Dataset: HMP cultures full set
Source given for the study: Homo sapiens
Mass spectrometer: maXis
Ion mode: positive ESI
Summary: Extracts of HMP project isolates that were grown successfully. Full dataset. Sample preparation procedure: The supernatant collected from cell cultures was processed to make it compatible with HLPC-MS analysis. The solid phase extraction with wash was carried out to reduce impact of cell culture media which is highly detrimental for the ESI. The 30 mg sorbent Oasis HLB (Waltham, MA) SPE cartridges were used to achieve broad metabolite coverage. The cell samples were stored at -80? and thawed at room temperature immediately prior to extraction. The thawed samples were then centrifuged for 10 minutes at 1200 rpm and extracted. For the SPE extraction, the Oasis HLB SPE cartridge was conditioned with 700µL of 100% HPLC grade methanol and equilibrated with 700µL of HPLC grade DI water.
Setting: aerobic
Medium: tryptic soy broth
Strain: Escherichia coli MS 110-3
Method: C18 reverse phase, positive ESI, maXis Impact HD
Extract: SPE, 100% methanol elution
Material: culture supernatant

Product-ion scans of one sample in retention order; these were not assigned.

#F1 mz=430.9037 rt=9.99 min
90.9674 | 6982 / 106.9612 | 862 / 137.0333 | 595 / 158.9570 | 3142 / 162.9894 | 1499 / 184.8830 | 903 / 199.1414 | 452 / 226.9432 | 10000 / 230.9583 | 411 / 233.0676 | 472 / 252.8715 | 1171 / 294.9286 | 390 / 311.2835 | 411 / 428.3027 | 513

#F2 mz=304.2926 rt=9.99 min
91.0437 | 4475 / 97.9830 | 500 / 155.1204 | 525 / 212.2300 | 3550 / 213.2335 | 650 / 278.1214 | 750 / 279.9011 | 475 / 302.2961 | 1000 / 304.2917 | 10000

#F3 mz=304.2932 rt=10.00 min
91.0434 | 5488 / 161.0990 | 648 / 166.9743 | 417 / 188.1360 | 648 / 212.2307 | 1597 / 213.2063 | 463 / 213.2289 | 347 / 247.1432 | 648 / 247.2337 | 370 / 304.2924 | 10000

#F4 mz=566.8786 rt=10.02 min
80.0456 | 506 / 90.9671 | 2764 / 158.9558 | 622 / 160.0267 | 232 / 176.9693 | 285 / 226.9451 | 10000 / 227.9500 | 538 / 274.9710 | 264 / 294.9363 | 1445 / 302.9819 | 243 / 310.3015 | 232 / 327.0789 | 243 / 362.9182 | 548 / 430.9114 | 506

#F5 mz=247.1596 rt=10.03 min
83.9188 | 395 / 117.9499 | 548 / 124.0788 | 10000 / 125.0808 | 1542 / 148.0721 | 280 / 150.9512 | 548 / 157.0896 | 280 / 165.1108 | 267 / 173.9658 | 344 / 189.1055 | 714 / 200.9790 | 510 / 204.9815 | 624 / 206.1312 | 1057 / 247.1563 | 2292

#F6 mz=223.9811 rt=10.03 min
114.9484 | 3315 / 117.9712 | 3567 / 140.9849 | 4824 / 142.9260 | 2261 / 143.9515 | 8340 / 148.9512 | 7134 / 155.9686 | 4624 / 159.9414 | 2161 / 160.9403 | 2612 / 161.9605 | 8994 / 179.9749 | 3918 / 184.9763 | 7036 / 187.9599 | 2412 / 200.9671 | 10000

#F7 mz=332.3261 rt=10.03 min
91.0440 | 2289 / 202.8894 | 2163 / 209.8786 | 2195 / 217.8849 | 1975 / 218.8592 | 3103 / 235.9059 | 2413 / 266.8625 | 2195 / 276.8670 | 2539 / 284.8761 | 4734 / 285.8711 | 1787 / 286.8734 | 9810 / 288.8711 | 3386 / 308.8897 | 2727 / 332.3256 | 10000

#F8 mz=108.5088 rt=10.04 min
77.9876 | 872 / 85.9965 | 546 / 86.9945 | 10000 / 87.9930 | 472 / 95.0026 | 629 / 95.9999 | 9092 / 96.9993 | 1414 / 98.0016 | 261 / 99.0039 | 163 / 99.9379 | 222 / 100.0014 | 188 / 103.0069 | 153 / 105.0042 | 851 / 106.0059 | 1001

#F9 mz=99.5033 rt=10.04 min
74.9254 | 202 / 77.9915 | 202 / 78.9888 | 460 / 86.9948 | 3196 / 87.9951 | 4104 / 88.9919 | 776 / 89.9921 | 160 / 90.9382 | 793 / 92.9412 | 236 / 95.9992 | 3721 / 97.0004 | 10000 / 97.9993 | 1637

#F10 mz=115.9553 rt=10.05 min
74.9271 | 6797 / 75.9205 | 178 / 76.9232 | 947 / 90.9376 | 889 / 91.9339 | 274 / 91.9518 | 135 / 92.9384 | 6924 / 93.9332 | 130 / 102.9338 | 1115 / 104.9394 | 274 / 109.9450 | 231 / 110.9499 | 1144 / 112.9413 | 125 / 115.9553 | 10000

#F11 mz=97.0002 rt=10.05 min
77.9869 | 693 / 84.9952 | 468 / 86.9496 | 1086 / 86.9941 | 10000 / 87.0190 | 468 / 87.9952 | 543 / 90.9373 | 1143 / 97.0005 | 917

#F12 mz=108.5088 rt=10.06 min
77.9886 | 947 / 78.9895 | 178 / 85.9961 | 1049 / 86.9943 | 10000 / 87.9946 | 418 / 95.0026 | 901 / 96.0000 | 8394 / 96.9999 | 578 / 98.0006 | 201 / 99.0043 | 138 / 99.9404 | 169 / 104.0071 | 184 / 105.0056 | 912 / 106.0054 | 507

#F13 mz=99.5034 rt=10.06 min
74.9259 | 491 / 77.9882 | 424 / 78.9884 | 215 / 86.9949 | 7871 / 87.9947 | 3694 / 88.9927 | 841 / 90.9117 | 330 / 90.9373 | 1185 / 92.9906 | 296 / 95.9997 | 7656 / 97.0005 | 10000 / 97.9968 | 1998

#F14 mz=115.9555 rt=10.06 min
74.9267 | 6636 / 86.9953 | 284 / 88.9315 | 266 / 90.9385 | 905 / 91.9385 | 737 / 92.9380 | 8667 / 94.9407 | 373 / 96.0007 | 231 / 102.9357 | 1420 / 107.9383 | 266 / 108.9477 | 594 / 109.9480 | 399 / 110.9496 | 1305 / 115.9554 | 10000

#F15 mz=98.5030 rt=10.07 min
77.9891 | 1221 / 82.0110 | 131 / 82.9880 | 203 / 85.9990 | 236 / 86.0149 | 115 / 86.9947 | 8535 / 87.9949 | 1470 / 89.9288 | 138 / 89.9953 | 118 / 90.9395 | 436 / 93.9863 | 144 / 95.0028 | 174 / 96.0001 | 10000 / 97.0008 | 3914

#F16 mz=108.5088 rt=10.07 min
77.9886 | 988 / 82.9846 | 145 / 85.9971 | 1153 / 86.9944 | 10000 / 87.9976 | 207 / 95.0012 | 624 / 95.9999 | 8291 / 97.0007 | 368 / 98.0063 | 143 / 99.0030 | 329 / 99.9403 | 378 / 104.0075 | 329 / 105.0061 | 1019 / 106.0066 | 370

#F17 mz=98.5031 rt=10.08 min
77.9886 | 739 / 82.9868 | 232 / 85.9976 | 685 / 86.9947 | 9829 / 87.0734 | 125 / 87.9949 | 472 / 88.0130 | 153 / 88.9425 | 125 / 88.9954 | 167 / 90.9385 | 464 / 95.0037 | 289 / 96.0006 | 10000 / 97.0010 | 2198

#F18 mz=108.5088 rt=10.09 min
76.9909 | 130 / 77.9887 | 805 / 85.9958 | 740 / 86.9946 | 10000 / 87.0229 | 194 / 90.9375 | 116 / 95.0024 | 754 / 96.0000 | 8291 / 96.9999 | 112 / 97.9442 | 151 / 98.0051 | 338 / 99.9389 | 399 / 105.0068 | 616 / 106.0065 | 118

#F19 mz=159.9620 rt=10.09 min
90.9419 | 4778 / 97.9561 | 2261 / 100.9326 | 1879 / 108.9495 | 2866 / 113.9559 | 4395 / 114.9521 | 1688 / 116.9620 | 2039 / 117.9492 | 2739 / 130.9585 | 4810 / 131.9653 | 6528 / 141.9485 | 3916 / 147.9870 | 2197 / 148.9561 | 1975 / 159.9628 | 10000

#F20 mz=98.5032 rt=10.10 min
77.9885 | 849 / 78.9894 | 158 / 82.9901 | 172 / 85.9977 | 778 / 86.9946 | 10000 / 87.0287 | 106 / 87.9952 | 593 / 89.9976 | 174 / 90.9388 | 454 / 95.0015 | 447 / 96.0003 | 9956 / 97.0015 | 1266

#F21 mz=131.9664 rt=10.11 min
84.9511 | 1077 / 85.9981 | 943 / 86.0864 | 2020 / 90.9402 | 4749 / 91.9552 | 1212 / 96.9996 | 707 / 99.9132 | 909 / 108.9499 | 2020 / 113.9547 | 6396 / 117.9387 | 875 / 121.9582 | 2661 / 125.9550 | 1549 / 126.9210 | 808 / 131.9665 | 10000

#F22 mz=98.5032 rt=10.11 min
77.9891 | 769 / 82.9881 | 126 / 85.9971 | 306 / 86.9949 | 10000 / 87.9959 | 179 / 88.9961 | 106 / 90.9371 | 425 / 95.0021 | 412 / 96.0002 | 8950 / 97.0014 | 802

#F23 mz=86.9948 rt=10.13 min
84.0054 | 2713 / 84.9974 | 2015 / 86.9955 | 10000

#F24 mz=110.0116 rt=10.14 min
77.9889 | 799 / 85.9971 | 363 / 86.9949 | 10000 / 87.9951 | 251 / 90.9378 | 136 / 95.0027 | 443 / 96.0004 | 7368 / 97.0008 | 344 / 98.0034 | 147 / 99.0045 | 752 / 99.9383 | 258 / 105.0058 | 648 / 106.0061 | 153 / 110.0121 | 248

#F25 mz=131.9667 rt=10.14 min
90.8925 | 2039 / 90.9348 | 1653 / 98.0062 | 644 / 105.9227 | 472 / 106.0072 | 493 / 108.9053 | 1180 / 108.9517 | 773 / 113.9556 | 7319 / 118.9394 | 472 / 119.9997 | 493 / 121.9558 | 2124 / 125.9505 | 644 / 126.9152 | 708 / 131.9676 | 10000

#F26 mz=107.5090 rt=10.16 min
76.9907 | 2357 / 77.9899 | 1847 / 85.9992 | 10000 / 86.8917 | 2039 / 86.9937 | 3757 / 88.9233 | 2612 / 90.8954 | 1401 / 93.0114 | 3440 / 95.0028 | 8599 / 95.0480 | 1528 / 95.9992 | 8916 / 97.0020 | 1656 / 103.0105 | 2357 / 104.0263 | 1528

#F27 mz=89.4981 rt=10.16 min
74.9880 | 122 / 76.9910 | 122 / 77.9888 | 1009 / 83.9913 | 122 / 85.9974 | 654 / 86.9948 | 10000

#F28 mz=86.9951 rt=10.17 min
74.9981 | 1960 / 86.9938 | 10000

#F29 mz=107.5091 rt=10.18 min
76.9924 | 1094 / 85.9968 | 10000 / 88.9227 | 719 / 90.9414 | 844 / 93.0120 | 2281 / 94.9450 | 1125 / 95.0028 | 4187 / 95.1204 | 656 / 96.0016 | 4062 / 97.0014 | 969 / 97.9428 | 375 / 100.0718 | 1125 / 104.0087 | 1406

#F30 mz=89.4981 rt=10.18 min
77.9887 | 433 / 85.9961 | 1119 / 86.9950 | 10000 / 87.0555 | 116 / 87.0735 | 138 / 87.9954 | 220

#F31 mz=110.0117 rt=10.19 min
77.9890 | 856 / 82.9869 | 173 / 85.9968 | 315 / 86.9951 | 10000 / 87.9966 | 173 / 90.9399 | 174 / 95.0020 | 407 / 96.0007 | 7583 / 97.0009 | 302 / 99.0049 | 1160 / 99.9394 | 273 / 105.0065 | 712 / 106.0075 | 261 / 110.0135 | 124

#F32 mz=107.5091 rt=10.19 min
76.9898 | 1875 / 85.9980 | 8403 / 86.9936 | 10000 / 88.9242 | 1250 / 90.9388 | 1320 / 90.9968 | 2500 / 95.0024 | 3682 / 96.0012 | 7568 / 97.9417 | 1736 / 98.9419 | 1320 / 105.0043 | 2500

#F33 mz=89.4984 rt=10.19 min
77.9889 | 575 / 84.9937 | 106 / 85.9963 | 443 / 86.9953 | 10000

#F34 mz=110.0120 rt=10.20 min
77.9886 | 1126 / 85.9969 | 427 / 86.9950 | 10000 / 87.9957 | 172 / 90.9379 | 152 / 95.0034 | 541 / 96.0006 | 8818 / 97.0010 | 522 / 98.0061 | 212 / 99.0033 | 728 / 99.9397 | 264 / 105.0062 | 869 / 106.0058 | 186 / 110.0124 | 240

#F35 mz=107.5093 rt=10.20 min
76.9944 | 1527 / 85.9982 | 6255 / 86.9959 | 3743 / 88.9217 | 2463 / 93.0256 | 1084 / 95.0027 | 10000 / 95.9975 | 1281 / 99.9412 | 1182

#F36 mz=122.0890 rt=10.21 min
79.0442 | 478 / 88.9920 | 478 / 90.9395 | 1217 / 97.9862 | 354 / 98.9387 | 847 / 99.9404 | 2080 / 103.0439 | 555 / 104.0441 | 401 / 105.0621 | 10000 / 106.0658 | 632 / 107.0035 | 354 / 113.9569 | 6133 / 117.9538 | 925 / 122.0881 | 2834

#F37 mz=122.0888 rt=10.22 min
87.9353 | 279 / 90.9403 | 1364 / 97.9885 | 322 / 99.9385 | 1021 / 101.0246 | 269 / 103.0470 | 290 / 105.0624 | 10000 / 106.0664 | 322 / 107.9425 | 269 / 108.9434 | 569 / 113.9542 | 1837 / 115.9380 | 354 / 117.9497 | 301 / 122.0856 | 623

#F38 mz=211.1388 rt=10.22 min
84.9482 | 1313 / 86.0864 | 1702 / 114.0837 | 925 / 131.9215 | 895 / 138.1167 | 567 / 143.9891 | 567 / 154.0672 | 865 / 168.9442 | 1075 / 171.9911 | 776 / 183.1380 | 1403 / 188.0136 | 597 / 191.1037 | 1105 / 202.9688 | 746 / 211.1385 | 10000

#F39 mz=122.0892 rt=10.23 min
79.0515 | 312 / 89.9360 | 337 / 90.9394 | 536 / 97.0189 | 324 / 99.9381 | 2269 / 101.9242 | 262 / 103.0476 | 885 / 104.9378 | 262 / 105.0616 | 10000 / 107.9382 | 374 / 113.9550 | 3242 / 115.9373 | 636 / 117.9523 | 648 / 122.0884 | 2257

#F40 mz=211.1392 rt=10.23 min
84.9473 | 1097 / 86.0874 | 4978 / 90.9374 | 1309 / 105.0238 | 1097 / 125.9816 | 1309 / 129.9103 | 1434 / 131.9503 | 1434 / 138.1248 | 1013 / 138.9876 | 1055 / 166.1169 | 2152 / 183.1419 | 1688 / 184.1510 | 928 / 197.1253 | 1224 / 211.1395 | 10000

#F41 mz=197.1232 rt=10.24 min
76.9194 | 1245 / 106.9860 | 1155 / 110.0594 | 1912 / 111.0788 | 1689 / 124.1027 | 2356 / 129.9736 | 1067 / 130.9647 | 1111 / 135.9395 | 1289 / 143.0435 | 1466 / 154.9601 | 2622 / 167.9667 | 1555 / 169.1263 | 2089 / 172.9682 | 1200 / 197.1243 | 10000

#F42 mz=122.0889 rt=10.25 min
74.9454 | 316 / 77.0284 | 304 / 79.0111 | 293 / 81.9293 | 327 / 88.9424 | 259 / 90.9395 | 485 / 99.9401 | 1037 / 103.0436 | 271 / 105.0621 | 10000 / 106.0409 | 372 / 106.0684 | 913 / 113.9555 | 981 / 117.9482 | 361 / 122.0893 | 1589

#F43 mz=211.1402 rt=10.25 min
86.0827 | 1813 / 98.0506 | 613 / 111.9762 | 400 / 114.9617 | 613 / 129.9249 | 853 / 138.1189 | 2159 / 139.1231 | 773 / 150.9380 | 1200 / 154.0683 | 853 / 159.9659 | 667 / 161.8969 | 640 / 170.9426 | 453 / 179.9171 | 613 / 211.1367 | 10000

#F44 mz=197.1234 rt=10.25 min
74.9256 | 1476 / 82.0543 | 1512 / 110.0630 | 959 / 111.0652 | 922 / 126.9344 | 1218 / 138.9595 | 1107 / 143.9685 | 1070 / 148.9525 | 996 / 149.9446 | 1550 / 169.1302 | 1624 / 172.9657 | 996 / 173.2104 | 1439 / 185.0680 | 1218 / 197.1234 | 10000

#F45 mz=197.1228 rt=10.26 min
98.0542 | 1686 / 100.0739 | 858 / 112.9421 | 710 / 125.9584 | 799 / 132.9717 | 1036 / 134.9696 | 947 / 139.0274 | 799 / 143.9684 | 710 / 146.0276 | 1036 / 149.9772 | 1065 / 154.0639 | 1982 / 154.9283 | 887 / 176.9732 | 1006 / 197.1254 | 10000

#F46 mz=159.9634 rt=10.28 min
90.9395 | 5049 / 97.9610 | 1805 / 107.9419 | 1605 / 113.9558 | 4048 / 128.9424 | 2710 / 131.9653 | 2610 / 133.9467 | 1538 / 133.9851 | 2174 / 140.9450 | 1405 / 141.9516 | 2876 / 148.9713 | 1472 / 150.9454 | 1237 / 153.9524 | 1672 / 159.9645 | 10000

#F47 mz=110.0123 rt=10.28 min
77.9891 | 881 / 85.9988 | 320 / 86.9957 | 10000 / 87.9943 | 369 / 90.9384 | 274 / 95.0038 | 415 / 96.0011 | 7285 / 97.0013 | 473 / 98.0062 | 509 / 99.0042 | 687 / 99.9394 | 257 / 105.0068 | 750 / 106.0077 | 160 / 110.0125 | 223

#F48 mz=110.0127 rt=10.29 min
77.9895 | 959 / 82.9877 | 206 / 85.9975 | 641 / 86.9956 | 10000 / 87.9957 | 172 / 90.9380 | 241 / 94.0059 | 235 / 95.0021 | 616 / 96.0010 | 8350 / 97.0015 | 349 / 98.0082 | 251 / 99.0042 | 861 / 99.9390 | 352 / 105.0076 | 375

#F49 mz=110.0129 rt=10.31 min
77.9899 | 898 / 85.9973 | 449 / 86.9956 | 10000 / 87.1056 | 132 / 87.9946 | 226 / 95.0030 | 582 / 95.9779 | 132 / 96.0009 | 7598 / 96.9995 | 307 / 98.0030 | 168 / 99.0033 | 556 / 99.9389 | 317 / 105.0066 | 614 / 106.0086 | 268

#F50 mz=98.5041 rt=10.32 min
77.9890 | 914 / 78.9889 | 736 / 85.9998 | 762 / 86.9955 | 8604 / 95.0020 | 533 / 96.0008 | 10000

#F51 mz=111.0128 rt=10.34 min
77.9898 | 1738 / 82.9916 | 263 / 86.9953 | 8887 / 87.9931 | 464 / 88.9504 | 235 / 88.9927 | 512 / 96.0013 | 10000 / 97.0030 | 935 / 98.9302 | 222 / 99.0047 | 1663 / 100.0045 | 346 / 105.0071 | 748 / 106.0069 | 575 / 108.0107 | 367

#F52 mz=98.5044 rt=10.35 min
82.9862 | 1158 / 85.9989 | 884 / 86.9599 | 884 / 86.9947 | 9175 / 87.9975 | 823 / 90.9366 | 1281 / 90.9792 | 549 / 96.0020 | 10000 / 97.0024 | 854

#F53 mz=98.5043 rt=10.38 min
77.9882 | 1553 / 86.9957 | 10000 / 90.9376 | 1212 / 96.0001 | 9053

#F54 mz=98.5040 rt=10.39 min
85.9983 | 1331 / 86.9956 | 10000 / 95.0032 | 848 / 96.0011 | 5801 / 96.9988 | 367

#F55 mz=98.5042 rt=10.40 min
77.9902 | 912 / 85.9977 | 1053 / 86.9960 | 9873 / 87.9964 | 755 / 96.0015 | 10000 / 97.0002 | 440

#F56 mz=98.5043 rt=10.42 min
77.0989 | 1893 / 77.9908 | 1111 / 86.9953 | 10000 / 90.9302 | 1605 / 96.0017 | 8354 / 97.0031 | 1235

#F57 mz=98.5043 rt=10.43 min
86.9965 | 2432 / 96.0011 | 10000

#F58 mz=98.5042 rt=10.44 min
77.9905 | 1547 / 85.9913 | 1132 / 86.8940 | 1132 / 86.9952 | 6113 / 87.0718 | 1094 / 90.9394 | 830 / 96.0009 | 10000

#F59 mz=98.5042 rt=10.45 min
76.9909 | 843 / 86.9958 | 10000 / 96.0006 | 6572

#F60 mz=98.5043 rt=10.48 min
77.9861 | 984 / 82.9887 | 549 / 85.9991 | 687 / 86.9950 | 5996 / 88.1191 | 366 / 88.9970 | 687 / 91.0410 | 618 / 96.0030 | 10000

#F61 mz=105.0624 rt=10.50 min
79.0458 | 1715 / 82.0267 | 523 / 95.0395 | 610 / 103.0459 | 1831 / 105.0634 | 10000

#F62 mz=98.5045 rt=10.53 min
86.9960 | 10000 / 87.9986 | 685 / 91.9940 | 993 / 95.9999 | 5410 / 97.0030 | 993

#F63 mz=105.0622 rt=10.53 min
79.0446 | 1367 / 103.0480 | 482 / 105.0631 | 10000

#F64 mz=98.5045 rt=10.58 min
77.9877 | 817 / 86.9958 | 10000 / 87.9939 | 596 / 90.9404 | 419 / 95.0043 | 596 / 96.0015 | 6978

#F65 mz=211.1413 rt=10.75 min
86.0895 | 1064 / 87.0960 | 360 / 98.0464 | 360 / 133.0278 | 344 / 147.9382 | 393 / 155.1512 | 524 / 173.8903 | 409 / 176.0996 | 458 / 183.1365 | 1080 / 193.0921 | 344 / 201.1160 | 360 / 202.0652 | 458 / 203.9395 | 376 / 211.1417 | 10000

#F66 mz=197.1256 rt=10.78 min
95.0807 | 771 / 100.0645 | 745 / 103.9498 | 851 / 116.9636 | 612 / 121.0239 | 1064 / 124.0329 | 851 / 124.1085 | 825 / 126.9505 | 745 / 127.0357 | 878 / 154.0521 | 585 / 156.9634 | 665 / 165.0741 | 665 / 169.1278 | 1941 / 197.1238 | 10000

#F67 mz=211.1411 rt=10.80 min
84.9482 | 614 / 86.0879 | 1272 / 98.0522 | 702 / 111.0369 | 504 / 128.0840 | 548 / 154.0714 | 461 / 155.1301 | 461 / 156.1560 | 570 / 162.0005 | 702 / 165.1317 | 943 / 183.1494 | 987 / 187.1219 | 702 / 207.9605 | 592 / 211.1408 | 10000

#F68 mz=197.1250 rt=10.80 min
98.0547 | 1279 / 100.0644 | 1310 / 124.1048 | 1370 / 124.1203 | 952 / 126.9279 | 565 / 128.9424 | 714 / 141.1308 | 1190 / 154.0682 | 1428 / 169.1317 | 2471 / 170.1304 | 774 / 171.1376 | 565 / 172.9730 | 565 / 174.9860 | 685 / 197.1260 | 10000

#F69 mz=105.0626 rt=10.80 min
79.0450 | 959 / 103.0497 | 1241 / 105.0620 | 10000

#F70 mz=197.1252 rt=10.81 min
88.9446 | 526 / 98.0486 | 587 / 100.0528 | 506 / 105.9464 | 567 / 113.0602 | 466 / 124.0711 | 425 / 124.1021 | 1113 / 125.0034 | 425 / 154.9382 | 526 / 156.9626 | 425 / 171.0934 | 547 / 173.0282 | 506 / 179.9879 | 425 / 197.1253 | 10000

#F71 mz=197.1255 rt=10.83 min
124.9906 | 659 / 138.0651 | 432 / 146.0229 | 350 / 151.0945 | 411 / 151.9814 | 659 / 154.0686 | 1235 / 167.9779 | 473 / 169.1291 | 885 / 174.9639 | 1276 / 176.9733 | 370 / 185.0651 | 391 / 195.1043 | 535 / 197.1274 | 10000

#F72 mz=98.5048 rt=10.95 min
77.9929 | 1295 / 85.9987 | 764 / 86.9961 | 10000 / 96.0014 | 6313

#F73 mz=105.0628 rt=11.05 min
77.0301 | 543 / 79.0436 | 1598 / 105.0625 | 10000

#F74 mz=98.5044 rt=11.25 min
82.9900 | 1356 / 86.9967 | 9185 / 96.0009 | 10000 / 97.0023 | 1589

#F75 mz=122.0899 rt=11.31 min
78.9771 | 153 / 79.0440 | 398 / 81.0239 | 166 / 103.0468 | 119 / 105.0264 | 199 / 105.0622 | 10000 / 106.0669 | 1042 / 107.0026 | 186 / 113.9595 | 139 / 117.9537 | 126 / 119.0093 | 232 / 122.0900 | 2607

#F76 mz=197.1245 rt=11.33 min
98.0526 | 275 / 100.8709 | 255 / 126.0342 | 373 / 150.0907 | 314 / 151.9759 | 511 / 154.0684 | 1080 / 155.0749 | 648 / 169.1329 | 1080 / 170.1252 | 629 / 171.9789 | 373 / 172.9761 | 295 / 174.9720 | 491 / 175.0106 | 471 / 197.1253 | 10000

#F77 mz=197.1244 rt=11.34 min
74.9216 | 325 / 97.0227 | 337 / 98.0526 | 1124 / 100.0687 | 574 / 115.9595 | 412 / 131.0348 | 275 / 138.1159 | 499 / 141.1327 | 649 / 153.9847 | 337 / 154.0656 | 1036 / 166.0787 | 349 / 169.1232 | 1311 / 173.0769 | 424 / 197.1248 | 10000

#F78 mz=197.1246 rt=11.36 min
98.0526 | 650 / 118.0251 | 399 / 122.9040 | 340 / 124.1020 | 1122 / 131.9426 | 414 / 137.0894 | 443 / 153.0595 | 399 / 154.0618 | 369 / 154.1490 | 281 / 155.0726 | 281 / 156.9639 | 325 / 169.1388 | 487 / 194.0766 | 532 / 197.1253 | 10000

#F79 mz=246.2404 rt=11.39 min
80.9389 | 329 / 83.0231 | 223 / 102.0837 | 276 / 120.0760 | 870 / 124.0776 | 360 / 154.0694 | 583 / 175.0804 | 286 / 177.0445 | 212 / 181.0930 | 467 / 185.1109 | 255 / 202.2091 | 255 / 217.1318 | 594 / 241.0175 | 424 / 246.2400 | 10000

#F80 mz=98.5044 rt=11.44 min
80.9658 | 1954 / 86.9968 | 4285 / 90.9399 | 1128 / 95.0102 | 1578 / 96.0035 | 10000

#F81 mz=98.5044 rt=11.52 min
86.9951 | 10000 / 90.9378 | 461 / 96.0019 | 4504

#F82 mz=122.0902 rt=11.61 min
77.0259 | 217 / 79.0437 | 1780 / 103.0478 | 340 / 105.0626 | 10000 / 122.0889 | 2052

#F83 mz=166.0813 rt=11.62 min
95.0741 | 826 / 105.9726 | 1044 / 120.0730 | 10000 / 121.0769 | 913 / 134.9221 | 478 / 137.0267 | 1000 / 138.0121 | 696 / 139.1177 | 1348 / 149.0537 | 1522

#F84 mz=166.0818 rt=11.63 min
77.0285 | 550 / 84.9519 | 654 / 119.0674 | 550 / 120.0742 | 10000 / 121.0767 | 786 / 131.0494 | 864 / 148.0374 | 681 / 149.0535 | 1832

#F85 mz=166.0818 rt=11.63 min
79.0558 | 874 / 102.9647 | 594 / 103.0446 | 734 / 108.0446 | 594 / 120.0739 | 10000 / 121.0750 | 1818 / 125.9783 | 874 / 132.9512 | 1224 / 139.1185 | 1433 / 148.0772 | 490 / 149.0571 | 769 / 166.0833 | 1504

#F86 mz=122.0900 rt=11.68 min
79.0442 | 347 / 95.0429 | 361 / 97.9408 | 305 / 105.0629 | 10000 / 106.0653 | 1139 / 117.9509 | 250 / 122.0888 | 1639

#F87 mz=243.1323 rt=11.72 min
82.9395 | 602 / 84.0440 | 789 / 131.0382 | 1015 / 181.0715 | 714 / 181.1546 | 677 / 226.2135 | 865 / 241.0719 | 564 / 243.1283 | 10000

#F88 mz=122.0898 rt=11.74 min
90.9394 | 396 / 105.0607 | 10000 / 106.0645 | 507 / 122.0915 | 2158

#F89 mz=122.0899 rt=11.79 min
79.0471 | 637 / 103.0455 | 500 / 103.1099 | 288 / 105.0627 | 10000 / 106.0660 | 1136 / 122.0912 | 4136

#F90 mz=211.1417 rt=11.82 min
85.0193 | 802 / 85.0926 | 779 / 86.0857 | 601 / 98.0529 | 802 / 136.1144 | 579 / 154.0591 | 1426 / 154.0846 | 512 / 155.1500 | 535 / 166.1235 | 690 / 168.1344 | 490 / 183.1450 | 401 / 211.1420 | 10000

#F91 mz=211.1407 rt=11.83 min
86.0872 | 1050 / 98.0576 | 861 / 98.0896 | 357 / 110.0738 | 609 / 150.9295 | 399 / 154.0752 | 756 / 155.9702 | 546 / 183.1492 | 1008 / 194.1130 | 420 / 211.1413 | 10000
